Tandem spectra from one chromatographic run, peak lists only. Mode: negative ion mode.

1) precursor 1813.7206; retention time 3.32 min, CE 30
M/Z, Abundance
304.231, 100
930.371, 47
88.174, 25
97.382, 24
77.740, 23
97.353, 23
95.685, 22
70.667, 21
96.815, 21

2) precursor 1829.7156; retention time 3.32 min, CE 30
M/Z, Abundance
304.254, 100
482.274, 27
1588.943, 26
1725.129, 24
1151.580, 23
200.229, 22
74.140, 22
421.156, 22
130.684, 21
140.748, 21
112.571, 21
123.143, 21
168.892, 20
70.715, 18

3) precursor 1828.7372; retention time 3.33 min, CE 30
M/Z, Abundance
944.369, 100
304.261, 93
943.372, 81
714.001, 33
616.915, 21
461.633, 19
104.730, 18
121.599, 18
196.604, 18
101.127, 17
91.602, 17
262.630, 16

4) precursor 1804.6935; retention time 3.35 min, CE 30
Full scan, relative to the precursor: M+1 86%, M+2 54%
M/Z, Abundance
304.253, 100
920.332, 32
919.334, 29
1193.088, 21
646.495, 20
110.122, 19
161.022, 18
185.254, 18
646.353, 17
99.599, 17
280.084, 15

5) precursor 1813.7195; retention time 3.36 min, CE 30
M/Z, Abundance
304.246, 100
710.719, 30
1100.020, 23
459.118, 23
554.075, 20
530.808, 19
166.531, 19
380.802, 18
138.540, 18
393.627, 18
93.813, 17

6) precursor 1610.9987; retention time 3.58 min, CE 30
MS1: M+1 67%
M/Z, Abundance
279.232, 100
303.233, 59
304.233, 54
794.500, 43
280.236, 40
793.496, 15
710.757, 13
1288.580, 12
938.372, 11
666.634, 11
70.295, 10
864.432, 10
589.954, 10
194.170, 9
111.870, 9
444.237, 9
286.941, 9
472.216, 9
123.856, 9
230.430, 9
89.959, 8

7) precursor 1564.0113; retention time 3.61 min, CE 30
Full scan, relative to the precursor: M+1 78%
M/Z, Abundance
279.233, 100
769.507, 18
793.505, 15
303.234, 15
304.231, 13
280.237, 13
712.571, 6
1331.517, 4
1210.793, 4
914.148, 4
1180.905, 4
344.292, 4
192.714, 4
354.294, 4
163.814, 4
172.190, 4
133.304, 4
415.246, 4
76.204, 4
113.105, 3
77.515, 3
113.274, 3

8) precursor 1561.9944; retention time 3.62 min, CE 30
M/Z, Abundance
279.233, 100
769.500, 18
304.248, 9

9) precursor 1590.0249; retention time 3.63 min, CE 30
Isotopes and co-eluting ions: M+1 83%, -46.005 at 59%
M/Z, Abundance
279.234, 100
304.260, 37
819.522, 28
329.248, 19
667.484, 15
606.880, 15
629.727, 15
141.360, 14
483.678, 14
150.755, 13
118.424, 13
78.779, 13
175.986, 12
100.953, 12

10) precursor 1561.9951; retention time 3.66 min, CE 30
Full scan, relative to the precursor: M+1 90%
M/Z, Abundance
279.233, 100
304.269, 28
552.778, 20
769.501, 19
710.794, 18
389.258, 17
79.281, 17
400.021, 17
95.669, 16
270.912, 16
289.663, 15
319.505, 15
115.354, 15
482.335, 14
180.581, 14
161.284, 14

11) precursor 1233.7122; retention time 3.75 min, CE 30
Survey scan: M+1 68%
M/Z, Abundance
1173.683, 100
87.007, 96
312.071, 76
1151.696, 68
290.089, 59
304.228, 25
683.858, 14
869.834, 14
1149.473, 14
71.013, 13
210.038, 13
808.790, 12
745.066, 12
964.158, 12
289.928, 11
254.829, 11
134.924, 11
85.937, 11

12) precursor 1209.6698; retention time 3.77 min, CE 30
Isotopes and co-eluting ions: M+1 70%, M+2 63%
M/Z, Abundance
290.089, 100
1151.702, 91
87.008, 67
304.235, 56
710.438, 23
1209.673, 22
1080.616, 21
641.731, 20
979.541, 19
244.812, 18
348.047, 18
292.942, 18
243.280, 17

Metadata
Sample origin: Homo sapiens
Instrument: Thermo Q Exactive HF hybrid Orbitrap
Study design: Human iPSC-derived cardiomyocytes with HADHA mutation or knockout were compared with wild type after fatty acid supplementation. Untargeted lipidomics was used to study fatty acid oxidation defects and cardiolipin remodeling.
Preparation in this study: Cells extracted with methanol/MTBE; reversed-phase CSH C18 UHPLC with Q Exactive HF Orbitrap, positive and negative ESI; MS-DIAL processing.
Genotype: wild type
Method: reversed phase C18, negative mode
Treatment: fatty acid supplementation
Mass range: highmz
Time: 12 days
Material: iPSC-derived cardiomyocytes
Project: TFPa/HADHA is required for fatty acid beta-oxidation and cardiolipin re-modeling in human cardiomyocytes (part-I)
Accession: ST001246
